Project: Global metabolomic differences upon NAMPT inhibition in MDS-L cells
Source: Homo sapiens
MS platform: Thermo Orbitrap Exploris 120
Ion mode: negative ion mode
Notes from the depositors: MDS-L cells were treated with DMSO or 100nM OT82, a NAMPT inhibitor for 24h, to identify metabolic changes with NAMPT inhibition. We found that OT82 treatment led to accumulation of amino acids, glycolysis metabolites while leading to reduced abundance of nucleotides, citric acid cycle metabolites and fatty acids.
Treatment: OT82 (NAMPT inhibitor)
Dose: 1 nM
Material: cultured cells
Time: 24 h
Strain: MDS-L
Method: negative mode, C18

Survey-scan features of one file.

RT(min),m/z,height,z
3.15,116.964,4.1e4,-
3.15,113.061,3.5e4,-
3.15,116.909,3.3e4,-
3.15,118.970,9.2e4,-
3.15,184.916,5.7e4,-
3.15,551.363,4.3e4,-
3.15,185.046,3.9e4,-
3.15,243.160,3.8e4,-
3.15,179.056,3.3e4,-
3.16,145.087,3.8e4,-
3.16,80.975,3.8e4,-
3.16,293.080,3.2e4,-
3.16,403.289,3.0e4,-
3.16,96.009,3.0e4,-
3.16,163.040,5.2e4,-
3.16,331.140,4.6e4,-
3.16,393.277,4.0e4,-
3.16,189.077,3.7e4,-
3.16,254.852,3.5e4,-
3.16,253.217,3.1e4,-
3.16,116.950,3.1e4,-
3.16,315.181,3.0e4,-
3.17,422.328,4.2e4,-
3.17,221.067,3.8e4,-
3.17,816.576,3.3e4,-
3.17,212.999,3.3e4,-
3.17,369.259,5.8e4,-
3.17,425.306,4.7e4,-
3.17,417.322,3.8e4,-
3.18,156.991,5.1e4,-
3.18,223.020,3.5e4,-
3.18,580.360,3.5e4,-
3.18,257.176,3.2e4,-
3.19,307.264,8.8e4,-
3.19,313.079,5.6e4,-
3.19,536.406,3.9e4,-
3.19,162.866,3.8e4,-
3.19,468.282,3.7e4,-
3.19,345.155,3.5e4,-
3.19,83.050,3.4e4,-
3.19,525.201,3.2e4,-
3.19,272.820,3.8e4,-
3.19,122.024,3.6e4,-
3.19,868.606,3.5e4,-
3.19,288.779,3.1e4,-
3.19,367.215,3.7e4,-
3.20,156.912,4.5e4,-
3.20,247.082,3.5e4,-
3.20,395.293,4.4e4,-
3.21,521.387,4.3e4,-
3.21,217.108,4.0e4,-
3.21,687.578,3.4e4,-
3.21,157.872,4.5e4,-
3.22,215.129,3.0e4,-
3.22,66.018,4.6e4,-
3.22,201.040,3.4e4,-
3.22,243.160,3.3e4,-
3.23,599.544,1.1e5,1
3.23,816.576,4.5e4,-
3.23,138.890,3.6e4,-
3.23,99.926,2.8e5,-
3.23,425.258,3.5e4,-
3.24,367.270,5.2e4,-
3.24,459.351,3.5e4,-
3.24,470.261,3.2e4,-
3.24,299.114,3.0e4,-
3.24,392.317,5.5e4,-
3.24,399.975,3.6e4,-
3.24,351.252,3.0e4,-
3.24,116.946,3.0e4,-
3.24,121.016,2.9e4,-
3.25,687.578,3.5e4,-
3.25,202.906,3.3e4,-
3.25,169.087,3.3e4,-
3.25,183.066,3.0e4,-
3.25,83.025,1.2e5,-
3.25,185.045,4.7e4,-
3.25,104.954,4.5e4,-
3.25,570.331,3.9e4,-
3.25,99.045,3.6e4,-
3.25,96.020,3.1e4,-
3.25,155.035,2.9e4,-
3.26,155.071,3.1e4,-
3.26,177.913,3.0e4,-
3.26,551.362,3.6e4,-
3.26,288.778,3.3e4,-
3.27,275.114,3.1e4,-
3.27,83.025,1.1e5,-
3.27,403.306,7.4e4,-
3.27,395.275,5.6e4,-
3.27,163.912,3.0e4,-
3.28,417.322,3.0e5,-
3.28,171.832,4.2e4,-
3.28,128.005,3.7e4,-
3.28,538.385,3.4e4,-
3.28,393.278,1.8e5,1
3.28,119.947,1.2e5,-
3.28,217.108,4.8e4,-
3.28,525.201,3.5e4,-
3.28,317.779,3.1e4,-
3.28,347.094,3.0e4,-
3.28,93.001,3.0e4,-
3.29,418.326,6.7e4,-
3.29,171.048,3.7e4,-
3.29,297.280,3.2e4,-
3.29,297.244,4.2e4,-
3.29,521.387,3.5e4,-
3.29,173.118,2.9e4,-
3.30,79.030,7.4e4,-
3.30,163.040,5.4e4,-
3.30,517.393,5.0e4,-
3.30,218.858,3.8e4,-
3.30,171.832,3.8e4,-
3.30,404.328,3.7e4,-
3.30,66.018,3.1e4,-
3.30,367.215,3.1e4,-
3.30,333.280,9.5e4,-
3.30,122.976,4.5e4,-
3.30,83.050,3.7e4,-
3.30,421.227,2.9e4,-
3.31,115.950,3.8e4,-
3.31,723.516,3.7e4,-
3.31,136.893,5.2e4,-
3.31,116.964,3.8e4,-
3.31,865.572,3.7e4,-
3.31,113.061,3.6e4,-
3.31,538.377,3.3e4,-
3.32,126.905,5.8e4,-
3.32,122.024,4.0e4,-
3.32,248.582,9.2e4,-
3.32,80.002,4.6e4,-
3.32,128.942,4.1e4,-
3.32,132.924,3.3e4,-
3.32,599.544,1.1e5,1
3.32,337.236,3.3e4,-
3.33,535.413,7.4e4,-
3.33,857.518,5.3e4,-
3.33,369.259,4.4e4,-
3.33,158.912,4.4e4,-
3.33,351.252,4.1e4,-
3.33,868.607,3.0e4,-
3.33,119.947,1.2e5,-
3.33,750.544,3.1e4,-
3.33,212.999,3.0e4,-
3.34,98.025,3.5e4,-
3.34,179.056,3.3e4,-
3.34,96.009,3.3e4,-
3.34,299.114,3.2e4,-
3.34,247.082,3.1e4,-
3.34,121.944,5.1e4,-
3.34,171.030,3.7e4,-
3.34,189.077,3.1e4,-
3.35,116.905,3.0e4,-
3.35,551.363,3.0e4,-
3.35,589.336,7.6e4,-
3.35,570.330,3.1e4,-
3.36,303.109,3.4e4,-
3.36,113.024,3.3e4,-
3.36,371.138,3.3e4,-
3.36,366.222,5.9e4,-
3.36,223.020,4.9e4,-
3.36,513.355,4.5e4,-
3.36,302.073,4.0e4,-
3.36,138.020,3.7e4,-
3.36,116.893,3.5e4,-
3.36,145.039,3.2e4,-
3.37,812.535,4.1e4,-
3.37,367.270,3.5e4,-
3.37,219.852,3.1e4,-
3.37,121.039,3.1e4,-
3.37,116.914,4.5e4,-
3.37,173.118,3.8e4,-
3.37,288.778,3.7e4,-
3.37,155.035,3.7e4,-
3.37,347.094,3.4e4,-
3.37,425.110,3.1e4,-
3.37,612.385,3.1e4,-
3.37,295.264,2.0e5,1
3.37,116.972,1.4e5,-
3.37,677.550,8.0e4,-
3.37,163.040,5.1e4,-
3.37,239.060,4.3e4,-
3.37,261.098,4.2e4,-
3.37,171.832,4.2e4,-
3.37,229.145,3.7e4,-
3.37,207.012,3.6e4,-
3.37,199.170,3.6e4,-
3.37,257.139,3.6e4,-
3.37,275.114,3.6e4,-
3.37,470.261,3.2e4,-
3.38,453.271,5.0e4,-
3.38,617.482,4.4e4,-
3.38,293.080,3.7e4,-
3.38,253.217,3.3e4,-
3.38,468.290,2.9e4,-
3.38,227.015,3.5e4,-
3.38,243.160,3.2e4,-
3.39,429.213,8.6e4,-
3.39,241.996,6.7e4,-
3.39,837.543,5.3e4,-
